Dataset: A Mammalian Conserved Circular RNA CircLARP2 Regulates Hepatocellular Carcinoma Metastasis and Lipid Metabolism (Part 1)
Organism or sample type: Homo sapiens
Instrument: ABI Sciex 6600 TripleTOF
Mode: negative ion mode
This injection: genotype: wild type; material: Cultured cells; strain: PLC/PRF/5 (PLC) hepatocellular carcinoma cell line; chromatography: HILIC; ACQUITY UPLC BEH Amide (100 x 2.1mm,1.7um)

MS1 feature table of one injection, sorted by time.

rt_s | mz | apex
815 | 960.7402 | 1.1e5
815 | 440.8906 | 1.1e5
815 | 452.9247 | 1.1e5
817 | 730.5789 | 1.2e6
817 | 866.6683 | 1.1e6
817 | 248.9614 | 7.8e5
817 | 892.5700 | 6.1e5
817 | 708.6179 | 3.0e5
817 | 886.5527 | 2.8e5
817 | 960.5565 | 2.7e5
817 | 660.5969 | 2.7e5
817 | 798.5664 | 2.2e5
817 | 954.5415 | 2.0e5
817 | 814.5530 | 1.9e5
817 | 934.6545 | 1.7e5
817 | 1004.6670 | 1.4e5
817 | 872.5701 | 1.4e5
817 | 802.6149 | 1.2e5
817 | 1465.8803 | 1.2e5
817 | 1022.5279 | 1.1e5
817 | 841.5728 | 1.1e5
817 | 294.9544 | 1.0e5
817 | 918.5854 | 1.0e5
818 | 642.5625 | 1.3e6
818 | 606.5856 | 1.1e6
818 | 786.6057 | 4.0e5
818 | 1397.8940 | 3.7e5
818 | 850.5973 | 3.0e5
818 | 892.6855 | 1.8e5
818 | 734.4997 | 1.2e5
818 | 1028.5457 | 1.0e5
818 | 940.6640 | 9.8e4
819 | 692.6228 | 1.0e6
819 | 1112.7492 | 9.1e5
819 | 720.5795 | 4.4e5
819 | 836.6176 | 2.7e5
819 | 1034.7321 | 2.3e5
819 | 831.6633 | 2.2e5
819 | 873.7130 | 2.0e5
819 | 1180.7351 | 1.8e5
819 | 1165.7720 | 1.8e5
819 | 766.5710 | 1.8e5
819 | 1191.7858 | 1.5e5
819 | 1046.6396 | 1.2e5
819 | 1066.7399 | 1.2e5
819 | 634.5804 | 1.1e5
819 | 623.5286 | 1.0e5
820 | 998.7555 | 1.2e6
820 | 806.6117 | 1.1e6
820 | 942.6896 | 6.5e5
820 | 978.6512 | 5.9e5
820 | 864.6744 | 4.9e5
820 | 972.6399 | 2.3e5
820 | 646.6167 | 1.6e5
820 | 900.6357 | 1.4e5
820 | 1554.2703 | 1.3e5
820 | 926.6348 | 9.6e4
821 | 636.5963 | 4.0e5
821 | 956.6596 | 4.0e5
821 | 1235.8392 | 2.3e5
821 | 694.5961 | 2.1e5
821 | 658.6172 | 1.5e5
821 | 721.6136 | 1.5e5
821 | 924.5849 | 1.3e5
821 | 220.1471 | 1.0e5
821 | 1351.8887 | 1.0e5
822 | 682.6002 | 4.5e5
822 | 1222.7072 | 3.0e5
822 | 1730.3384 | 2.3e5
822 | 881.6876 | 2.0e5
822 | 668.6190 | 2.0e5
822 | 1238.6757 | 1.9e5
822 | 1216.6912 | 1.5e5
822 | 787.6736 | 1.1e5
822 | 1050.6646 | 1.1e5
823 | 847.6973 | 1.1e6
823 | 1035.7351 | 7.7e5
823 | 982.6774 | 5.4e5
823 | 890.6789 | 5.2e5
823 | 1170.6896 | 4.4e5
823 | 1076.7051 | 4.1e5
823 | 293.1768 | 3.6e5
823 | 1108.7136 | 2.6e5
823 | 1223.8382 | 2.3e5
823 | 1062.7709 | 2.1e5
823 | 732.5937 | 1.7e5
823 | 714.6286 | 1.7e5
823 | 1056.6960 | 1.4e5
823 | 1117.6620 | 1.2e5
823 | 1177.8340 | 1.2e5
823 | 379.2700 | 1.2e5
823 | 1770.4094 | 1.2e5
823 | 245.9844 | 1.1e5
824 | 231.9322 | 9.8e5
824 | 1040.7264 | 9.6e5
824 | 953.6978 | 8.4e5
824 | 1102.7025 | 8.3e5
824 | 1148.7039 | 7.4e5
824 | 855.6730 | 2.4e5
824 | 265.1488 | 2.2e5
824 | 1070.7092 | 1.7e5
824 | 884.6816 | 1.5e5
824 | 1132.7219 | 1.4e5
824 | 221.1550 | 1.3e5
824 | 1015.6683 | 1.1e5
824 | 1057.7557 | 1.0e5
825 | 632.6010 | 9.8e5
825 | 825.6890 | 9.6e5
825 | 862.6575 | 4.8e5
825 | 827.6948 | 2.0e5
825 | 491.3615 | 1.2e5
826 | 641.5381 | 5.1e5
826 | 964.7048 | 2.5e5
826 | 236.1058 | 2.1e5
827 | 940.7058 | 9.8e5
827 | 872.6403 | 6.5e5
827 | 1729.3826 | 3.2e5
827 | 1148.8082 | 1.4e5
828 | 1754.4159 | 3.8e5
828 | 1700.4023 | 3.4e5
828 | 1136.8127 | 1.6e5
829 | 1182.8132 | 1.3e6
829 | 859.2146 | 7.4e5
829 | 1456.2351 | 3.9e5
829 | 1754.9169 | 3.2e5
829 | 754.6147 | 1.2e5
829 | 1758.3570 | 1.1e5
830 | 1674.8898 | 5.9e5
830 | 861.1534 | 4.7e5
830 | 1703.3735 | 2.2e5
830 | 829.6567 | 1.5e5
830 | 1598.3078 | 1.4e5
830 | 215.0507 | 1.4e5
831 | 874.6366 | 4.5e5
831 | 991.6609 | 3.2e5
831 | 1666.3644 | 2.7e5
831 | 1664.3616 | 2.5e5
831 | 693.5689 | 1.5e5
832 | 859.2603 | 3.3e5
832 | 1482.2466 | 2.1e5
832 | 903.7193 | 1.3e5
832 | 867.6609 | 1.0e5
833 | 973.6763 | 4.2e5
833 | 938.6885 | 2.7e5
833 | 1004.6202 | 2.6e5
833 | 667.5551 | 1.9e5
833 | 1732.3625 | 1.2e5
834 | 876.6861 | 6.7e5
834 | 1665.3632 | 2.2e5
835 | 872.6861 | 9.1e5
835 | 728.6441 | 7.3e5
835 | 943.6579 | 4.6e5
835 | 1011.6419 | 2.1e5
835 | 824.6226 | 1.6e5
836 | 1057.6405 | 6.0e5
836 | 826.6835 | 5.2e5
836 | 673.4827 | 1.0e5
837 | 1063.6566 | 8.5e5
837 | 917.6531 | 5.9e5
837 | 634.6160 | 2.9e5
837 | 1148.8072 | 2.5e5
837 | 834.6616 | 2.2e5
837 | 1041.6595 | 1.7e5
837 | 1053.6277 | 1.4e5
837 | 670.5941 | 1.2e5
837 | 377.2740 | 9.7e4
838 | 1262.8017 | 3.7e5
838 | 1125.6273 | 3.3e5
838 | 1131.6451 | 3.0e5
838 | 985.6405 | 2.6e5
838 | 256.9558 | 1.8e5
838 | 1079.6302 | 1.3e5
838 | 778.6161 | 1.2e5
838 | 983.6787 | 1.2e5
838 | 671.5965 | 1.1e5
839 | 654.6067 | 9.5e5
839 | 954.7022 | 1.6e5
839 | 1193.6172 | 1.4e5
839 | 608.6001 | 1.4e5
839 | 716.5279 | 1.3e5
839 | 1199.6320 | 1.2e5
839 | 1021.6894 | 1.1e5
839 | 644.5780 | 1.1e5
839 | 745.5613 | 1.0e5
840 | 624.5961 | 2.0e5
840 | 1046.7772 | 1.8e5
840 | 452.9247 | 1.4e5
840 | 1057.7472 | 1.3e5
840 | 306.9202 | 1.0e5
841 | 310.9321 | 5.4e5
841 | 844.6900 | 3.6e5
841 | 384.9368 | 2.4e5
841 | 962.6130 | 1.6e5
841 | 446.9077 | 1.6e5
841 | 790.6002 | 1.4e5
841 | 833.6164 | 1.2e5
841 | 1575.3042 | 1.1e5
842 | 248.9614 | 7.2e5
842 | 316.9490 | 5.1e5
842 | 304.9151 | 5.0e5
